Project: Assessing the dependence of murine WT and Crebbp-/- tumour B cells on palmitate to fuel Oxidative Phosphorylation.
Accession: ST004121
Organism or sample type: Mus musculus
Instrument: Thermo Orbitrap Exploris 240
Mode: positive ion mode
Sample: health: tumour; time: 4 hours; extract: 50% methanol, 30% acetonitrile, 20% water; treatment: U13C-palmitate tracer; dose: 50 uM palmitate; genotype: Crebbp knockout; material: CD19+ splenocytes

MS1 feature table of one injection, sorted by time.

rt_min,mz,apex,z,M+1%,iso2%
2.51,343.154,1.4e5,-,-,-
2.51,99.092,1.4e5,-,-,-
2.51,87.092,1.3e5,-,-,-
2.51,720.632,1.0e5,-,-,-
2.51,84.056,9.9e4,-,-,-
2.51,283.227,9.8e4,-,-,-
2.51,161.111,9.1e4,-,-,-
2.51,251.185,8.1e4,-,-,-
2.51,238.092,7.9e4,-,-,-
2.51,114.066,7.4e4,-,-,-
2.51,298.274,6.9e4,-,-,-
2.51,251.091,6.4e4,-,-,-
2.51,253.180,5.8e4,-,-,-
2.51,556.442,5.6e4,-,-,-
2.51,725.558,5.2e4,-,-,-
2.53,249.206,4.8e5,-,-,-
2.53,735.683,4.1e5,-,-,-
2.53,812.674,3.2e5,-,-,-
2.53,174.128,2.6e5,-,-,-
2.53,165.147,2.3e5,-,-,-
2.53,288.144,2.0e5,-,-,-
2.53,332.186,1.7e5,-,-,-
2.53,394.353,1.5e5,-,-,-
2.53,255.196,1.3e5,-,-,-
2.53,785.654,1.3e5,1,51,-
2.53,162.105,1.1e5,-,-,-
2.53,421.233,1.1e5,-,-,-
2.53,226.159,9.7e4,-,-,-
2.53,146.980,8.9e4,-,-,-
2.53,496.421,6.7e4,-,-,-
2.53,243.159,6.5e4,-,-,-
2.53,229.143,6.2e4,-,-,-
2.53,492.187,5.6e4,-,-,-
2.53,680.481,5.6e4,-,-,-
2.53,300.253,5.3e4,-,-,-
2.53,689.560,5.3e4,-,-,-
2.54,130.086,5.5e5,-,-,-
2.54,684.203,2.3e5,1,63,-
2.54,144.982,2.1e5,-,-,-
2.54,611.185,1.9e5,-,-,-
2.54,701.560,1.3e5,1,46,-
2.54,331.202,1.1e5,-,-,-
2.54,212.143,1.1e5,-,-,-
2.54,215.128,1.0e5,-,-,-
2.54,266.233,9.5e4,-,-,-
2.54,331.186,7.3e4,-,-,-
2.54,272.222,6.1e4,-,-,-
2.54,675.544,6.1e4,-,-,-
2.54,731.607,5.6e4,-,-,-
2.54,90.410,5.4e4,-,-,-
2.56,313.176,7.1e5,-,-,-
2.56,257.150,6.1e5,-,-,-
2.56,178.159,4.6e5,1,12,-
2.56,193.134,3.2e5,-,-,-
2.56,719.629,3.1e5,-,-,-
2.56,388.197,2.1e5,-,-,-
2.56,815.692,1.9e5,-,-,-
2.56,165.102,1.6e5,-,-,-
2.56,239.149,1.4e5,-,-,-
2.56,90.055,1.3e5,-,-,-
2.56,232.112,1.2e5,-,-,-
2.56,318.170,1.1e5,-,-,-
2.56,78.175,1.1e5,-,-,-
2.56,312.326,1.1e5,-,-,-
2.56,272.258,1.1e5,-,-,-
2.56,408.368,9.7e4,-,-,-
2.56,380.337,9.1e4,-,-,-
2.56,198.128,8.5e4,-,-,-
2.56,452.395,7.5e4,-,-,-
2.56,405.223,6.1e4,-,-,-
2.56,256.175,5.6e4,-,-,-
2.58,536.166,7.4e5,1,39,23
2.58,151.087,1.5e5,-,-,-
2.58,146.084,1.4e5,-,-,-
2.58,170.096,1.3e5,-,-,-
2.58,302.139,1.2e5,-,-,-
2.58,360.181,1.1e5,-,-,-
2.58,181.134,1.0e5,-,-,-
2.58,366.211,1.0e5,-,-,-
2.58,134.096,8.7e4,-,-,-
2.58,468.390,8.0e4,-,-,-
2.58,211.133,7.2e4,-,-,-
2.58,426.241,7.0e4,-,-,-
2.58,225.112,6.6e4,-,-,-
2.58,364.342,6.3e4,-,-,-
2.58,420.332,6.1e4,-,-,-
2.59,101.071,9.8e5,-,-,-
2.59,110.071,8.6e5,-,-,-
2.59,172.072,6.3e5,-,-,-
2.59,123.092,5.9e5,-,-,-
2.59,735.459,4.0e5,1,39,-
2.59,101.035,4.0e5,-,-,-
2.59,221.170,3.4e5,-,-,-
2.59,336.181,2.8e5,-,-,-
2.59,426.358,2.6e5,-,-,-
2.59,128.082,2.2e5,-,-,-
2.59,163.098,2.1e5,-,-,-
2.59,151.131,2.0e5,-,-,-
2.59,111.055,1.7e5,-,-,-
2.59,438.379,1.5e5,-,-,-
